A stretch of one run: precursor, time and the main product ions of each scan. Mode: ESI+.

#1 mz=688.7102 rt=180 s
BEGIN PEAKS
173.128|100.0
201.123|64.8
656.522|35.1
254.153|19.4
473.282|17.4
120.079|16.3
128.108|15.1
584.332|15.1
656.706|14.6
233.115|14.0
247.130|14.0
618.975|13.4
482.258|12.9
335.006|11.7
686.387|11.7
344.194|11.4
408.379|11.4
213.107|10.9
298.176|10.9
474.289|10.9
513.894|10.9
585.831|10.9
640.018|10.9
428.246|10.6
486.869|10.6
483.372|10.3
86.097|10.0
485.782|10.0
634.031|9.7
638.060|9.7
523.267|9.4
END PEAKS

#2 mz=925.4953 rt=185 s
BEGIN PEAKS
820.471|100.0
428.227|67.4
443.259|63.7
910.835|53.0
740.447|47.0
779.436|40.9
354.233|38.6
912.474|38.6
501.288|37.9
294.169|37.1
345.148|37.1
907.874|37.1
226.153|36.4
302.267|34.8
684.514|33.3
749.116|32.6
816.940|31.1
257.163|30.3
693.241|30.3
712.056|30.3
867.639|30.3
339.176|29.5
703.312|29.5
749.423|29.5
384.215|28.8
759.620|28.8
740.101|27.3
889.913|27.3
915.499|26.5
568.785|25.8
851.439|25.8
305.900|25.0
409.224|25.0
809.319|25.0
END PEAKS

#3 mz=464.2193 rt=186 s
BEGIN PEAKS
464.218|100.0
297.123|48.0
288.157|15.5
203.070|9.5
344.174|5.8
289.173|5.0
345.190|4.6
317.106|3.9
210.117|3.9
298.134|3.7
271.102|3.6
316.741|3.6
404.194|3.6
139.059|3.5
297.068|3.4
327.157|3.4
444.097|3.3
293.893|2.9
307.938|2.9
461.233|2.8
167.073|2.8
318.153|2.8
324.221|2.8
361.198|2.8
374.087|2.8
329.155|2.7
156.009|2.6
208.096|2.6
391.183|2.5
445.210|2.4
446.211|2.4
227.115|2.3
446.287|2.3
226.165|2.1
377.169|2.1
405.660|2.1
END PEAKS

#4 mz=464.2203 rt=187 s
BEGIN PEAKS
464.220|100.0
297.121|27.6
288.158|10.8
288.120|5.7
203.072|5.0
344.174|3.9
442.853|3.3
253.151|3.1
83.024|3.1
449.881|3.1
418.203|3.0
126.022|2.9
178.085|2.8
279.120|2.8
280.915|2.8
134.092|2.7
185.046|2.7
340.046|2.7
353.806|2.7
430.304|2.4
344.148|2.3
270.137|2.2
369.165|2.2
447.074|2.2
286.161|2.1
392.206|2.1
331.157|2.0
360.933|2.0
389.109|1.9
432.829|1.9
343.115|1.5
END PEAKS

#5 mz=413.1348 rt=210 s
BEGIN PEAKS
142.937|100.0
413.140|16.0
97.100|15.2
395.321|11.7
351.012|10.1
380.192|10.1
313.197|9.1
272.210|8.5
393.920|8.5
160.949|8.3
80.945|8.0
368.895|8.0
401.345|8.0
338.901|6.9
239.123|6.7
406.888|6.7
324.237|6.4
310.029|6.1
160.922|5.6
284.137|4.5
END PEAKS

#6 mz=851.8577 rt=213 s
BEGIN PEAKS
120.080|100.0
86.097|72.5
217.084|62.5
129.101|59.3
159.088|52.6
843.449|51.0
847.290|43.4
847.495|41.8
843.752|41.0
847.599|40.6
245.080|39.8
815.978|38.6
761.424|38.2
822.568|37.0
84.045|35.9
690.522|34.6
847.398|34.6
778.398|33.9
239.090|32.6
842.893|32.6
846.489|32.3
774.507|31.9
848.081|30.7
792.856|30.3
END PEAKS

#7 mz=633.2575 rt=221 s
BEGIN PEAKS
633.255|100.0
299.141|41.9
300.141|15.0
429.164|15.0
327.129|9.8
400.156|8.0
351.126|7.7
427.148|7.3
227.119|6.7
458.553|5.9
458.740|5.8
479.201|5.8
574.173|5.8
373.191|5.4
515.840|5.4
211.121|5.2
205.093|5.1
229.963|5.1
205.116|4.9
509.039|4.9
526.221|4.9
535.893|4.9
353.147|4.8
570.797|4.8
585.952|4.8
392.889|4.7
233.091|4.5
256.099|4.4
370.028|4.4
474.145|4.4
480.172|4.4
517.256|4.4
606.159|4.4
165.159|4.3
245.136|4.3
523.196|4.3
END PEAKS

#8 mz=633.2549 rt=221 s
BEGIN PEAKS
633.255|100.0
299.139|32.3
300.145|17.4
429.170|14.3
427.147|7.0
411.142|4.5
535.152|4.2
255.115|3.6
565.654|3.6
284.109|3.4
454.437|3.4
197.119|3.1
318.117|3.1
496.423|3.1
518.079|3.1
210.129|3.0
355.167|3.0
188.066|2.9
268.097|2.8
307.129|2.8
327.139|2.8
381.148|2.8
226.112|2.6
264.117|2.6
453.366|2.6
518.139|2.6
589.015|2.6
590.150|2.6
190.087|2.6
450.193|2.6
525.060|2.6
616.683|2.6
445.473|2.5
621.856|2.5
287.101|2.4
316.131|2.4
END PEAKS

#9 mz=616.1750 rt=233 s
BEGIN PEAKS
616.176|100.0
557.160|15.6
498.152|6.9
499.146|5.0
614.175|4.3
559.168|3.7
210.920|3.4
299.142|3.4
555.170|3.0
529.495|2.8
600.408|2.7
351.957|2.6
291.930|2.3
326.169|2.3
613.152|2.2
267.950|2.0
481.115|2.0
530.505|2.0
558.174|2.0
477.986|1.9
543.426|1.8
590.990|1.7
601.499|1.7
194.113|1.6
426.939|1.6
539.988|1.6
578.958|1.6
204.971|1.6
293.236|1.6
382.772|1.6
317.881|1.5
439.217|1.5
455.982|1.5
203.254|1.5
574.928|1.5
398.726|1.4
END PEAKS

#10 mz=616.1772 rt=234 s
BEGIN PEAKS
616.177|100.0
557.161|11.2
498.149|8.6
614.178|6.7
558.163|5.6
499.155|4.0
555.157|1.7
500.153|1.6
559.160|1.6
497.143|0.7
393.971|0.6
470.114|0.6
543.143|0.5
495.148|0.5
END PEAKS

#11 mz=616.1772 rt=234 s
BEGIN PEAKS
616.177|100.0
557.164|16.1
498.149|7.3
614.182|6.6
558.163|6.0
499.155|2.9
559.168|1.6
555.169|0.9
500.160|0.6
497.153|0.6
END PEAKS

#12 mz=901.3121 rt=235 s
BEGIN PEAKS
616.177|100.0
617.178|39.6
618.189|10.5
614.182|8.6
557.165|7.5
558.168|4.4
881.767|2.4
883.086|2.3
834.897|2.2
880.733|2.1
899.056|2.1
END PEAKS

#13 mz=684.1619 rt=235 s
BEGIN PEAKS
656.170|100.0
657.174|60.1
658.172|21.9
594.164|15.7
521.132|15.3
498.157|14.1
626.150|13.2
539.154|12.8
595.173|12.4
639.181|10.6
638.153|9.9
674.165|9.7
650.879|9.5
596.171|8.9
424.252|7.5
616.204|7.5
654.178|7.5
585.811|7.2
618.268|7.2
628.164|7.0
656.103|6.8
596.709|6.0
373.431|5.8
577.310|5.8
656.389|5.6
597.177|5.4
413.232|5.2
610.975|5.2
625.895|5.2
633.231|5.2
419.031|5.0
616.169|5.0
647.150|5.0
511.591|4.6
579.129|4.6
653.281|4.6
END PEAKS

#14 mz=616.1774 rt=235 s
BEGIN PEAKS
616.177|100.0
557.161|12.0
498.151|6.5
614.180|6.3
558.166|5.2
499.151|2.7
559.167|1.3
497.147|1.0
555.167|1.0
496.151|0.8
END PEAKS

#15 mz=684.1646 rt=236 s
BEGIN PEAKS
656.170|100.0
657.175|33.4
521.141|33.1
594.169|18.1
658.168|12.2
579.140|10.4
640.157|9.5
628.682|9.3
655.175|8.1
638.174|7.7
654.186|7.2
552.694|7.0
668.471|7.0
639.155|6.8
161.021|6.3
402.847|6.3
438.096|6.1
645.089|5.7
364.242|5.5
523.144|5.5
610.182|5.5
458.738|5.4
681.419|5.2
405.266|5.0
616.180|5.0
603.097|4.8
436.777|4.7
439.278|4.7
592.182|4.7
267.113|4.5
281.836|4.3
354.176|4.3
519.140|4.3
557.004|4.3
638.133|4.3
656.033|4.3
END PEAKS

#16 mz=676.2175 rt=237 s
BEGIN PEAKS
616.178|100.0
617.179|43.5
632.176|15.4
614.185|11.4
521.129|11.2
332.143|8.5
498.145|7.9
615.821|7.9
656.174|7.8
226.960|7.4
569.046|7.1
305.219|6.9
615.184|6.9
657.183|6.9
547.533|6.6
134.959|6.0
557.159|6.0
400.841|5.7
502.717|5.7
523.641|5.7
658.084|5.5
478.190|5.4
506.209|5.4
616.877|5.4
633.233|5.4
524.261|5.2
455.216|5.0
525.103|4.8
420.140|4.7
556.807|4.7
612.168|4.7
413.911|4.5
496.149|4.5
552.747|4.3
616.516|4.1
499.867|4.0
END PEAKS

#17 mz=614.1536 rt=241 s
BEGIN PEAKS
557.163|100.0
498.151|39.4
558.166|22.5
572.151|12.7
499.152|10.0
555.167|9.0
496.152|6.9
570.157|5.2
527.145|4.6
506.814|4.4
498.095|4.2
586.155|4.1
485.139|4.0
541.160|4.0
559.173|3.8
344.186|3.6
497.142|3.4
554.732|3.1
556.172|2.9
295.998|2.8
483.877|2.8
372.929|2.7
396.257|2.7
482.117|2.7
557.525|2.7
594.146|2.7
469.105|2.6
549.000|2.6
554.168|2.6
298.119|2.5
337.944|2.5
484.150|2.5
560.182|2.5
573.154|2.5
599.161|2.5
259.047|2.4
END PEAKS

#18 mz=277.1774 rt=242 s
BEGIN PEAKS
277.179|100.0
115.077|10.3
273.015|10.1
176.944|9.0
255.159|7.4
243.843|7.1
193.118|6.6
END PEAKS

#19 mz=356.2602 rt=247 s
BEGIN PEAKS
195.139|100.0
215.175|62.3
207.137|61.0
339.266|60.4
87.026|59.8
339.232|57.9
338.209|52.2
161.131|42.8
189.164|41.5
135.115|40.3
201.167|40.3
243.207|40.3
247.168|37.1
275.198|36.5
321.266|36.5
194.128|30.8
341.234|30.8
99.078|28.9
167.110|28.9
320.201|28.3
135.073|27.1
221.157|26.4
279.225|25.8
185.146|25.1
238.898|25.1
111.114|24.5
235.160|24.5
93.063|23.9
173.092|23.9
318.973|23.9
109.103|22.6
187.146|22.6
337.211|22.6
137.132|22.0
279.155|22.0
121.097|21.4
END PEAKS

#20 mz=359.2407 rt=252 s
BEGIN PEAKS
359.241|100.0
296.073|18.1
211.155|17.1
215.172|13.6
141.090|13.3
301.764|13.0
336.344|12.1
313.988|11.4
163.146|10.5
203.047|10.5
201.157|10.2
342.241|10.2
105.031|9.8
244.835|8.9
125.943|8.6
314.816|8.6
240.155|6.0
75.953|5.1
END PEAKS

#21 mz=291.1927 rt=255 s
BEGIN PEAKS
291.195|100.0
271.086|13.5
105.110|9.5
159.016|8.3
202.959|8.0
125.002|7.3
185.081|6.5
241.096|5.7
154.988|4.7
171.023|4.3
END PEAKS

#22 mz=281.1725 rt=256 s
BEGIN PEAKS
281.174|100.0
223.133|62.8
210.929|10.9
157.964|10.2
198.055|9.9
168.143|9.4
155.040|8.7
174.885|8.7
250.936|8.7
229.169|8.4
215.923|7.2
235.874|6.2
265.145|6.2
223.990|6.0
177.142|4.7
END PEAKS

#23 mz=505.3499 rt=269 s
BEGIN PEAKS
505.351|100.0
337.818|13.7
503.329|13.0
147.114|8.9
420.206|8.9
184.070|8.4
311.261|8.4
212.000|7.7
118.027|7.5
179.108|7.5
192.876|7.5
463.113|7.5
411.849|7.1
463.305|7.1
471.152|7.1
453.298|6.8
502.300|6.8
268.943|6.6
301.221|6.4
339.293|6.4
445.798|6.1
263.201|5.9
275.100|5.9
309.168|5.9
487.335|5.7
325.666|5.5
503.209|5.5
239.925|4.8
305.177|4.6
321.098|4.3
409.087|4.1
446.204|3.6
END PEAKS

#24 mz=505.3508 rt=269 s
BEGIN PEAKS
505.354|100.0
487.351|15.3
262.946|11.7
221.161|11.3
275.119|10.3
502.322|10.1
486.320|9.6
442.140|9.4
328.882|9.1
449.136|9.1
456.728|9.1
336.257|8.9
422.233|8.9
367.261|8.4
469.346|8.2
501.381|7.9
184.071|7.7
315.961|7.7
388.159|7.4
252.207|7.2
302.801|7.2
460.165|7.2
101.055|7.0
174.904|7.0
213.274|7.0
306.128|7.0
417.317|6.7
301.215|6.2
315.236|6.2
328.775|6.2
417.827|6.2
306.910|6.0
503.336|6.0
239.142|5.8
223.162|5.3
338.246|5.3
END PEAKS

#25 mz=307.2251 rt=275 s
BEGIN PEAKS
307.224|100.0
202.894|10.1
193.871|8.3
281.139|7.5
121.101|7.3
305.159|7.3
149.126|6.9
280.029|6.9
291.103|6.7
237.120|6.0
160.949|5.6
209.157|5.4
253.210|5.2
273.150|5.0
204.040|4.8
243.917|4.2
136.918|3.4
END PEAKS

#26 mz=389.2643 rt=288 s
BEGIN PEAKS
389.267|100.0
387.248|16.5
359.238|8.0
368.776|7.8
172.989|7.3
272.199|7.3
307.200|6.7
203.011|6.2
247.168|6.2
155.009|6.0
131.999|5.8
345.399|5.8
161.090|5.6
161.130|5.6
227.174|5.6
331.273|5.6
346.801|5.6
285.191|5.4
275.205|5.3
285.220|5.3
313.260|4.9
317.144|4.5
351.832|4.5
140.053|4.4
191.071|4.4
329.185|4.2
346.900|4.2
257.143|4.0
84.958|3.8
346.373|3.6
332.247|3.4
305.254|3.3
297.070|3.1
END PEAKS

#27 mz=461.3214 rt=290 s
BEGIN PEAKS
461.321|100.0
311.239|16.5
215.146|15.9
291.244|15.6
427.331|15.2
399.344|14.6
357.235|13.7
459.305|13.1
345.238|12.8
319.217|12.2
304.242|11.6
186.111|11.0
441.297|11.0
223.178|10.7
259.176|10.7
409.318|10.7
237.164|10.4
107.048|10.1
321.253|10.1
290.220|9.8
312.831|9.8
413.338|9.8
161.130|9.4
330.839|9.4
443.311|9.4
141.127|9.1
187.143|9.1
426.233|9.1
135.118|8.8
423.213|8.8
425.313|8.8
429.340|8.8
445.321|8.8
133.097|8.5
329.233|8.5
398.060|8.5
END PEAKS

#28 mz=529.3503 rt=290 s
BEGIN PEAKS
529.355|100.0
307.187|30.4
127.109|11.5
290.190|11.5
527.332|10.3
308.207|9.8
263.161|9.1
527.417|9.1
245.184|8.6
527.484|8.6
241.191|8.4
171.995|8.2
341.302|7.9
385.175|7.9
209.968|7.7
303.837|7.4
382.740|7.4
514.217|7.2
176.895|7.0
288.169|7.0
512.378|7.0
371.160|6.7
389.264|6.7
262.833|6.5
401.288|6.5
106.047|6.2
242.201|6.2
289.218|6.2
358.141|6.2
429.301|6.2
436.360|6.2
511.343|6.2
525.280|6.2
526.123|6.2
337.112|6.0
421.721|5.8
END PEAKS

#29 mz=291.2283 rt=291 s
BEGIN PEAKS
291.232|100.0
173.071|14.8
260.820|12.2
137.006|10.9
279.142|9.2
271.243|8.2
211.985|7.6
191.945|5.3
END PEAKS

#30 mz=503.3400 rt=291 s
BEGIN PEAKS
503.335|100.0
501.317|29.5
501.394|11.4
439.371|10.6
333.031|10.1
93.071|8.9
283.184|8.7
434.321|8.4
245.153|7.6
276.198|7.6
342.255|7.4
231.123|7.2
195.102|6.8
236.077|6.8
487.221|6.8
123.116|6.7
223.173|6.7
317.276|6.5
376.168|6.3
425.057|6.3
500.126|6.3
313.188|6.1
133.098|5.9
169.102|5.9
461.370|5.9
467.344|5.9
500.350|5.9
292.191|5.7
177.125|5.5
208.125|5.5
428.236|5.5
187.132|5.3
284.186|5.3
471.337|5.3
337.232|5.1
444.295|5.1
END PEAKS

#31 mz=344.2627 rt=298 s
BEGIN PEAKS
344.261|100.0
255.213|16.1
327.252|9.4
165.169|8.9
240.268|8.9
258.027|8.2
314.326|8.2
173.135|7.9
298.253|7.9
141.070|7.1
123.115|6.9
274.870|6.9
81.069|5.9
221.231|5.4
281.231|4.8
300.262|4.1
END PEAKS

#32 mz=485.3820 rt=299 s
BEGIN PEAKS
431.349|100.0
449.376|91.4
307.260|76.3
432.351|63.3
291.233|60.4
413.351|43.9
347.253|43.2
153.127|41.7
319.262|38.8
263.241|35.2
299.257|35.2
483.352|33.1
438.206|32.4
151.110|30.9
277.218|30.9
261.065|30.2
465.354|30.2
97.105|28.8
194.119|28.8
467.383|28.8
483.308|28.8
107.085|28.1
380.724|28.1
197.151|27.3
332.264|27.3
467.009|27.3
167.114|26.6
215.877|26.6
281.260|26.6
335.266|26.6
185.886|25.9
264.244|25.9
315.193|25.9
333.277|25.9
427.728|25.2
306.250|24.5
END PEAKS

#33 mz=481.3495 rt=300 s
BEGIN PEAKS
481.350|100.0
479.339|16.1
339.250|12.8
479.378|9.3
340.258|8.5
431.358|6.6
478.399|6.3
291.225|6.2
305.259|5.7
287.135|5.5
405.341|5.0
467.379|5.0
337.230|4.7
446.341|4.3
447.342|4.3
205.161|4.1
443.349|4.0
290.852|3.9
279.948|3.5
423.349|3.5
310.324|3.4
341.258|3.4
361.310|3.4
359.133|3.4
80.945|3.3
431.278|3.2
266.178|3.1
354.232|3.1
161.089|3.0
429.328|3.0
171.072|2.9
406.337|2.9
413.348|2.9
479.272|2.9
111.082|2.8
219.177|2.8
END PEAKS

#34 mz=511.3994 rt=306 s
BEGIN PEAKS
509.381|100.0
339.248|21.6
493.403|14.6
305.249|11.1
491.378|9.9
457.371|7.5
109.105|7.3
235.209|7.3
509.310|7.2
319.296|7.0
300.260|6.7
494.412|6.4
476.369|6.1
185.136|5.9
345.277|5.9
455.365|5.9
475.376|5.8
361.269|5.7
477.396|5.4
494.384|5.4
473.362|5.3
107.081|5.2
274.224|5.2
340.255|5.2
241.133|5.1
96.089|4.9
209.150|4.9
235.972|4.9
315.177|4.9
460.373|4.8
153.129|4.7
300.961|4.7
327.240|4.7
456.404|4.7
85.062|4.6
493.207|4.6
END PEAKS

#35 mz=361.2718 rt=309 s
BEGIN PEAKS
361.270|100.0
342.258|9.0
135.113|6.8
80.947|6.3
268.305|5.7
281.221|5.7
206.897|5.3
195.033|3.8
309.764|3.2
END PEAKS

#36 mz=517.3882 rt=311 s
BEGIN PEAKS
515.368|100.0
499.379|81.3
517.381|62.4
500.386|32.0
463.349|28.1
371.287|17.7
237.191|16.4
95.083|16.1
343.265|15.9
481.372|15.6
501.403|15.1
337.252|14.3
446.358|14.3
113.098|13.5
356.293|13.5
229.189|13.3
454.330|13.3
351.248|13.0
189.159|12.8
265.196|12.8
319.259|12.5
391.283|12.5
132.104|11.5
497.375|11.5
287.203|11.3
355.257|11.3
159.111|10.7
179.177|10.7
297.220|10.7
201.128|10.5
315.225|10.5
502.393|10.5
453.349|10.2
109.099|10.0
359.242|10.0
369.274|10.0
END PEAKS

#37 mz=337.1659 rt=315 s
BEGIN PEAKS
337.169|100.0
335.152|43.2
189.007|34.4
211.028|29.3
225.038|24.5
217.038|22.1
209.010|18.1
199.003|17.8
203.021|16.3
185.014|15.7
239.040|15.7
181.098|14.5
204.026|14.2
197.030|13.9
181.058|13.3
243.060|13.0
281.087|13.0
254.871|12.7
167.035|12.1
209.079|12.1
109.028|11.8
163.004|11.8
170.994|10.6
198.065|10.6
183.030|10.3
179.015|10.0
196.069|10.0
143.001|9.7
185.045|9.7
187.008|9.7
201.003|9.1
248.105|9.1
241.047|8.8
249.091|8.8
251.059|8.8
293.101|8.8
END PEAKS

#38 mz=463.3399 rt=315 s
BEGIN PEAKS
463.341|100.0
183.098|63.5
461.321|18.2
233.228|17.8
184.103|16.4
449.355|16.0
461.363|14.3
209.115|13.6
303.232|12.4
383.333|12.1
431.350|11.9
239.162|11.1
401.344|11.1
411.342|10.4
276.200|9.5
293.206|9.4
403.369|9.3
161.129|8.8
447.341|8.5
385.337|8.1
429.337|8.1
360.996|8.0
237.149|7.8
245.229|7.8
248.167|7.8
275.196|7.4
461.229|7.4
173.119|5.9
287.209|5.9
247.161|5.8
253.195|5.8
329.243|5.8
337.237|5.8
200.999|5.5
382.471|5.5
131.085|5.4
END PEAKS

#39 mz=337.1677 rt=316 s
BEGIN PEAKS
337.167|100.0
335.149|35.1
225.040|30.8
189.004|23.7
267.093|22.2
167.032|16.9
190.999|16.3
203.028|16.0
213.042|15.7
167.003|15.4
181.055|15.1
242.076|15.1
205.012|13.8
97.059|12.9
145.129|12.0
181.156|11.4
175.006|11.1
196.069|11.1
226.049|11.1
136.951|10.8
174.990|10.8
185.043|10.8
216.095|10.8
229.042|10.8
181.014|10.5
233.086|10.2
235.098|10.2
157.015|9.5
173.025|9.5
195.045|9.5
207.071|9.5
223.096|9.5
251.917|9.2
277.076|9.2
264.076|8.6
279.079|8.3
END PEAKS

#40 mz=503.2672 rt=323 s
BEGIN PEAKS
281.104|100.0
501.395|82.4
501.360|31.4
225.042|28.2
485.406|26.6
282.110|26.0
371.293|25.6
299.113|22.4
279.082|20.5
170.994|18.3
467.375|17.0
211.003|16.7
298.262|16.7
465.372|16.0
135.107|15.1
241.034|15.1
173.127|14.7
288.088|14.1
111.119|13.8
444.379|13.5
501.246|13.1
141.008|12.8
155.016|12.8
283.103|12.8
303.163|12.5
280.095|12.2
319.302|12.2
367.300|12.2
312.071|11.9
167.082|11.5
186.980|11.5
217.194|11.5
265.316|11.5
273.185|11.5
323.154|11.5
484.394|11.5
END PEAKS

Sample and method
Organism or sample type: Homo sapiens
Mass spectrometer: maXis
Preparation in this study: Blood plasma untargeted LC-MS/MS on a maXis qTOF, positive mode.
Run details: clinical group: after antibiotics; treatment: probe drugs (omeprazole, dextromethorphan, caffeine, midazolam); time: 360 min after dosing; method: LC-MS/MS positive mode maXis; material: blood plasma
Dataset: INN - Drug Metabolism Blood
Accession: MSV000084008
